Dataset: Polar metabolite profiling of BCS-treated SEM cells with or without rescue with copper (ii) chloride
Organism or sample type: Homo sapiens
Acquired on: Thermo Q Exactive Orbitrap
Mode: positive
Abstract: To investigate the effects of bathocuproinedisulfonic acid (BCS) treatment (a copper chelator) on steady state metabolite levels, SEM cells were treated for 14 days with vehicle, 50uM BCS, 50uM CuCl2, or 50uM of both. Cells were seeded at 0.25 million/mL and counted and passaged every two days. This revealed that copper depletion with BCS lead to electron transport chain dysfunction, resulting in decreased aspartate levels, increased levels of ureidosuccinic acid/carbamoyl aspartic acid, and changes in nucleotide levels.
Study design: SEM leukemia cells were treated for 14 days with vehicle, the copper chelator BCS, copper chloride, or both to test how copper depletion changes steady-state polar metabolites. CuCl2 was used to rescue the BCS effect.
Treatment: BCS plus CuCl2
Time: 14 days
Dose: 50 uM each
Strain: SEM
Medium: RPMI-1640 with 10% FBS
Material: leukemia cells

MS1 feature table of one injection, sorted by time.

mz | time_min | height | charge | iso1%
138.055 | 8.27 | 1.9e5 | - | -
301.053 | 8.27 | 1.8e5 | - | -
160.024 | 8.27 | 1.8e5 | - | -
154.050 | 8.27 | 1.8e5 | - | -
262.004 | 8.27 | 1.7e5 | - | -
144.066 | 8.27 | 1.7e5 | - | -
656.066 | 8.27 | 1.7e5 | - | -
413.126 | 8.27 | 1.6e5 | - | -
278.973 | 8.27 | 1.6e5 | - | -
232.043 | 8.27 | 1.4e5 | - | -
154.086 | 8.27 | 1.4e5 | - | -
255.048 | 8.27 | 1.4e5 | - | -
127.050 | 8.27 | 1.4e5 | - | -
393.049 | 8.29 | 7.5e5 | - | -
173.044 | 8.29 | 6.5e5 | - | -
146.045 | 8.29 | 6.4e5 | - | -
197.045 | 8.29 | 6.3e5 | - | -
215.055 | 8.29 | 6.1e5 | - | -
360.967 | 8.29 | 5.5e5 | - | -
287.059 | 8.29 | 5.1e5 | - | -
200.113 | 8.29 | 5.0e5 | - | -
184.082 | 8.29 | 4.9e5 | - | -
287.043 | 8.29 | 4.8e5 | - | -
340.986 | 8.29 | 4.8e5 | - | -
721.050 | 8.29 | 4.5e5 | - | -
185.027 | 8.29 | 3.9e5 | - | -
103.039 | 8.29 | 3.7e5 | - | -
308.097 | 8.29 | 3.7e5 | - | -
226.092 | 8.29 | 3.6e5 | - | -
335.015 | 8.29 | 3.4e5 | - | -
495.062 | 8.29 | 3.3e5 | - | -
254.087 | 8.29 | 3.3e5 | - | -
389.055 | 8.29 | 3.3e5 | - | -
85.028 | 8.29 | 3.2e5 | - | -
294.082 | 8.29 | 3.2e5 | - | -
366.975 | 8.29 | 3.0e5 | - | -
660.061 | 8.29 | 3.0e5 | - | -
285.071 | 8.29 | 2.9e5 | - | -
304.086 | 8.29 | 2.9e5 | - | -
605.061 | 8.29 | 2.8e5 | - | -
181.037 | 8.29 | 2.8e5 | - | -
125.035 | 8.29 | 2.7e5 | - | -
553.060 | 8.29 | 2.5e5 | - | -
241.034 | 8.29 | 2.5e5 | - | -
137.023 | 8.29 | 2.5e5 | - | -
260.076 | 8.29 | 2.5e5 | - | -
367.004 | 8.29 | 2.5e5 | - | -
79.450 | 8.29 | 2.4e5 | - | -
216.050 | 8.29 | 2.2e5 | - | -
234.061 | 8.29 | 2.2e5 | - | -
229.957 | 8.29 | 2.1e5 | - | -
338.341 | 8.29 | 2.0e5 | - | -
383.216 | 8.29 | 1.9e5 | - | -
181.050 | 8.29 | 1.8e5 | - | -
191.055 | 8.29 | 1.8e5 | - | -
505.048 | 8.29 | 1.8e5 | - | -
170.045 | 8.29 | 1.8e5 | - | -
147.080 | 8.29 | 1.7e5 | - | -
373.075 | 8.29 | 1.7e5 | - | -
190.035 | 8.29 | 1.6e5 | - | -
305.059 | 8.29 | 1.5e5 | - | -
313.052 | 8.29 | 1.5e5 | - | -
79.672 | 8.29 | 1.4e5 | - | -
502.243 | 8.29 | 1.4e5 | - | -
440.942 | 8.29 | 1.4e5 | - | -
259.092 | 8.29 | 1.4e5 | - | -
209.154 | 8.29 | 1.2e5 | - | -
210.061 | 8.32 | 8.2e5 | - | -
174.040 | 8.32 | 7.7e5 | - | -
707.071 | 8.32 | 7.6e5 | - | -
285.047 | 8.32 | 7.5e5 | - | -
278.086 | 8.32 | 7.5e5 | - | -
209.044 | 8.32 | 6.8e5 | - | -
312.092 | 8.32 | 6.5e5 | - | -
442.058 | 8.32 | 6.4e5 | - | -
156.029 | 8.32 | 6.4e5 | - | -
233.066 | 8.32 | 5.9e5 | - | -
246.061 | 8.32 | 5.2e5 | - | -
283.050 | 8.32 | 4.7e5 | - | -
263.076 | 8.32 | 4.5e5 | - | -
173.008 | 8.32 | 4.3e5 | - | -
140.034 | 8.32 | 4.2e5 | - | -
275.076 | 8.32 | 4.2e5 | - | -
395.045 | 8.32 | 4.2e5 | - | -
503.050 | 8.32 | 4.2e5 | - | -
450.047 | 8.32 | 4.2e5 | - | -
231.049 | 8.32 | 4.0e5 | - | -
552.061 | 8.32 | 4.0e5 | - | -
310.111 | 8.32 | 3.9e5 | - | -
157.050 | 8.32 | 3.9e5 | - | -
293.040 | 8.32 | 3.9e5 | - | -
164.055 | 8.32 | 3.6e5 | - | -
418.960 | 8.32 | 3.4e5 | - | -
287.075 | 8.32 | 3.3e5 | - | -
554.054 | 8.32 | 3.2e5 | - | -
184.006 | 8.32 | 3.1e5 | - | -
215.066 | 8.32 | 3.1e5 | - | -
79.229 | 8.32 | 3.1e5 | - | -
198.097 | 8.32 | 3.0e5 | - | -
179.034 | 8.32 | 3.0e5 | - | -
